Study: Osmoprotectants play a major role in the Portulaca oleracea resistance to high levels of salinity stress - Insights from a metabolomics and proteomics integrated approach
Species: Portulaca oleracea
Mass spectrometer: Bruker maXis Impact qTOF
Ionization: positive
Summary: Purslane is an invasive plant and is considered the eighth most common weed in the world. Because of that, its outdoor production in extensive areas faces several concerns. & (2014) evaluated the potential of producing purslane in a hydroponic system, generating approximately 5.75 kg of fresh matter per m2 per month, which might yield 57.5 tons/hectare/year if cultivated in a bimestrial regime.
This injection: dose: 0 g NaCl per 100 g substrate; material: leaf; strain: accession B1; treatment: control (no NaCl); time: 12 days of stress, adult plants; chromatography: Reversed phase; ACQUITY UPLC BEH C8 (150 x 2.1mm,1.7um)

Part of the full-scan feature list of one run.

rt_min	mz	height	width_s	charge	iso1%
5.48	926.165	1.1e3	45	-	-
5.48	781.057	9.1e2	3	-	-
5.49	438.380	1.7e3	10	-	-
5.49	758.886	1.5e3	50	-	-
5.49	453.349	1.4e3	9	-	-
5.50	851.763	1.4e3	7	-	-
5.50	455.387	9.7e2	7	-	-
5.50	359.317	9.4e2	15	-	-
5.50	378.901	9.1e2	25	-	-
5.50	299.162	8.5e2	9	-	-
5.50	855.288	1.3e3	9	-	-
5.50	383.367	1.1e3	19	-	-
5.50	1013.228	9.4e2	11	-	-
5.50	339.289	8.9e2	12	-	-
5.50	1129.313	8.2e2	7	-	-
5.51	894.651	1.1e3	20	-	-
5.51	867.622	1.1e3	26	-	-
5.51	290.184	9.3e2	8	-	-
5.51	473.831	8.9e2	11	-	-
5.51	558.250	8.4e2	10	-	-
5.51	495.834	8.2e2	5	-	-
5.52	619.528	9.4e2	9	-	-
5.55	356.909	1.6e3	9	-	-
5.55	300.896	1.1e3	36	-	-
5.55	814.633	2.1e3	15	-	-
5.55	797.914	1.2e3	7	-	-
5.55	397.274	9.6e2	4	-	-
5.55	952.358	8.4e2	8	-	-
5.56	424.897	1.3e3	40	-	-
5.56	371.229	1.0e3	11	-	-
5.56	433.332	9.5e2	21	-	-
5.56	435.361	9.1e2	8	-	-
5.57	897.650	8.4e2	6	-	-
5.58	778.233	1.3e3	31	-	-
5.58	882.692	8.2e2	4	-	-
5.59	815.637	1.3e3	25	-	-
5.59	868.685	1.1e3	7	-	-
5.59	955.185	9.6e2	15	-	-
5.59	430.914	8.6e2	5	-	-
5.59	1100.293	8.2e2	4	-	-
5.59	367.114	8.2e2	4	-	-
5.59	642.468	8.0e2	2	-	-
5.60	739.873	1.5e3	8	-	-
5.60	306.895	1.2e3	22	-	-
5.60	868.123	9.4e2	6	-	-
5.60	300.930	8.6e2	9	-	-
5.60	855.623	1.0e3	54	-	-
5.60	952.692	8.3e2	7	-	-
5.60	899.747	8.0e2	5	-	-
5.62	489.807	1.8e3	4	-	-
5.62	297.879	1.7e3	3	-	-
5.62	810.082	9.0e2	20	-	-
5.62	623.031	8.6e2	4	-	-
5.63	860.708	8.9e2	4	-	-
5.64	739.538	1.5e3	18	-	-
5.64	495.833	1.0e3	13	-	-
5.64	423.398	9.6e2	9	-	-
5.64	473.829	8.6e2	14	-	-
5.64	1071.269	8.3e2	4	-	-
5.65	836.610	1.1e3	40	-	-
5.65	897.658	1.2e3	8	-	-
5.65	315.156	1.0e3	4	-	-
5.65	1042.748	9.1e2	3	-	-
5.65	952.359	8.7e2	4	-	-
5.67	468.390	1.0e3	18	-	-
5.67	700.554	8.6e2	9	-	-
5.67	868.125	8.0e2	6	-	-
5.68	859.707	1.6e3	12	-	-
5.68	441.409	1.1e3	9	-	-
5.68	297.243	9.3e2	30	-	-
5.69	353.267	1.0e3	10	-	-
5.69	397.273	9.8e2	9	-	-
5.70	642.468	1.1e3	5	-	-
5.70	759.562	1.1e3	4	-	-
5.70	1012.729	9.4e2	4	-	-
5.70	855.287	8.6e2	3	-	-
5.71	896.650	1.3e3	15	-	-
5.71	300.895	1.1e3	7	-	-
5.71	430.914	1.1e3	11	-	-
5.71	933.012	9.8e2	30	-	-
5.72	482.406	1.2e3	32	-	-
5.72	1100.289	8.4e2	6	-	-
5.73	658.491	2.1e3	11	-	-
5.73	777.898	1.2e3	90	-	-
5.73	720.525	1.0e3	6	-	-
5.73	664.464	8.8e2	6	-	-
5.73	752.040	8.5e2	7	-	-
5.74	802.634	8.6e2	9	-	-
5.75	619.531	9.8e2	11	-	-
5.75	642.516	1.7e3	11	-	-
5.75	894.315	1.4e3	13	-	-
5.76	1023.694	8.2e2	10	-	-
5.77	1008.721	1.2e3	10	-	-
5.78	341.305	1.1e3	19	-	-
5.78	768.626	8.2e2	8	-	-
5.79	1439.934	2.1e3	11	1	87
5.79	893.981	1.2e3	13	-	-
5.79	897.643	1.1e3	4	-	-
5.79	1013.229	9.1e2	6	-	-
5.79	893.853	8.5e2	4	-	-
5.80	659.490	1.2e3	11	-	-
5.80	839.101	1.1e3	49	-	-
5.80	1002.762	9.6e2	10	-	-
5.80	1042.249	9.1e2	4	-	-
5.81	1007.717	1.2e3	13	-	-
5.81	1001.490	1.0e3	10	-	-
5.81	433.332	9.7e2	8	-	-
5.82	1438.930	1.5e3	13	-	-
5.82	623.031	9.6e2	9	-	-
5.82	758.222	9.4e2	37	-	-
5.82	984.207	9.0e2	11	-	-
5.82	940.539	8.9e2	7	-	-
5.82	981.521	8.4e2	10	-	-
5.83	977.500	1.3e3	11	-	-
5.83	1003.764	8.2e2	10	-	-
5.84	951.514	1.1e3	8	-	-
5.85	999.487	1.2e3	11	-	-
5.85	700.511	1.0e3	11	-	-
5.85	991.056	8.5e2	11	-	-
5.85	1035.479	8.3e2	7	-	-
5.85	898.552	2.0e3	9	-	-
5.85	1441.940	1.4e3	10	-	-
5.85	875.304	1.2e3	46	-	-
5.85	1283.820	1.1e3	11	1	81
5.85	1014.502	8.4e2	5	-	-
5.86	891.528	1.7e3	13	-	-
5.86	871.573	1.6e3	12	1	77
5.86	925.532	1.5e3	10	-	-
5.86	953.526	1.3e3	10	-	-
5.86	976.498	1.3e3	11	-	-
5.86	936.525	1.1e3	14	-	-
5.87	894.042	1.8e3	9	-	-
5.87	1052.503	1.6e3	8	1	57
5.87	926.536	1.5e3	12	-	-
5.87	1000.489	1.0e3	13	-	-
5.87	910.534	1.0e3	9	-	-
5.87	895.244	9.3e2	3	-	-
5.87	558.249	8.9e2	5	-	-
5.87	952.516	8.8e2	9	-	-
5.87	1036.479	8.6e2	4	-	-
5.88	895.044	2.0e3	6	-	-
5.88	984.516	1.5e3	11	1	75
5.88	934.504	1.5e3	11	-	-
5.88	1051.499	1.4e3	12	-	-
5.88	978.500	1.2e3	12	1	68
5.88	983.705	1.2e3	24	-	-
5.89	919.536	1.5e3	10	-	-
5.89	797.914	1.4e3	4	-	-
5.89	897.641	1.0e3	2	-	-
5.89	941.531	1.1e3	9	-	-
5.91	984.207	9.4e2	30	-	-
5.91	315.157	8.7e2	21	-	-
5.92	897.144	1.1e3	39	-	-
5.92	778.567	9.2e2	28	-	-
5.92	360.322	8.4e2	2	-	-
5.93	700.552	8.9e2	7	-	-
5.93	359.316	8.9e2	8	-	-
5.94	758.556	1.3e3	10	-	-
5.94	345.135	9.6e2	22	-	-
5.95	751.536	8.5e2	12	-	-
5.96	471.796	1.9e3	4	-	-
5.96	952.026	1.1e3	4	-	-
5.96	867.622	1.0e3	9	-	-
5.97	839.103	9.4e2	8	-	-
5.97	787.604	8.6e2	11	-	-
5.98	461.362	1.3e3	10	-	-
5.98	592.499	1.0e3	10	-	-
5.98	896.641	1.0e3	8	-	-
5.99	875.305	9.1e2	19	-	-
5.99	497.457	8.1e2	5	-	-
5.99	602.478	1.1e3	10	-	-
5.99	299.259	1.0e3	14	-	-
5.99	810.080	8.6e2	7	-	-
5.99	1012.726	8.4e2	10	-	-
6.00	835.940	1.0e3	30	-	-
6.01	984.708	1.1e3	10	-	-
6.01	955.185	9.9e2	12	-	-
6.02	601.475	1.9e3	8	-	-
6.02	608.474	1.1e3	10	-	-
6.02	1013.228	9.9e2	38	-	-
6.03	872.638	1.1e3	8	-	-
6.04	586.541	1.6e3	11	-	-
6.04	797.248	9.5e2	5	-	-
6.04	397.273	9.5e2	7	-	-
6.04	378.901	8.2e2	21	-	-
6.04	431.242	8.2e2	4	-	-
6.05	899.747	1.1e3	5	1	68
6.06	868.122	8.8e2	24	-	-
6.07	430.913	9.6e2	19	-	-
6.07	295.300	9.0e2	24	-	-
6.08	874.636	1.0e3	21	-	-
6.08	1012.728	8.8e2	4	-	-
6.09	371.227	1.1e3	4	-	-
6.09	297.879	8.8e2	10	-	-
6.09	752.038	8.0e2	16	-	-
6.10	840.648	1.0e3	15	-	-
6.10	678.620	8.8e2	25	-	-
6.10	855.288	8.8e2	28	-	-
6.10	913.329	8.6e2	8	1	76
6.10	723.018	8.5e2	5	-	-
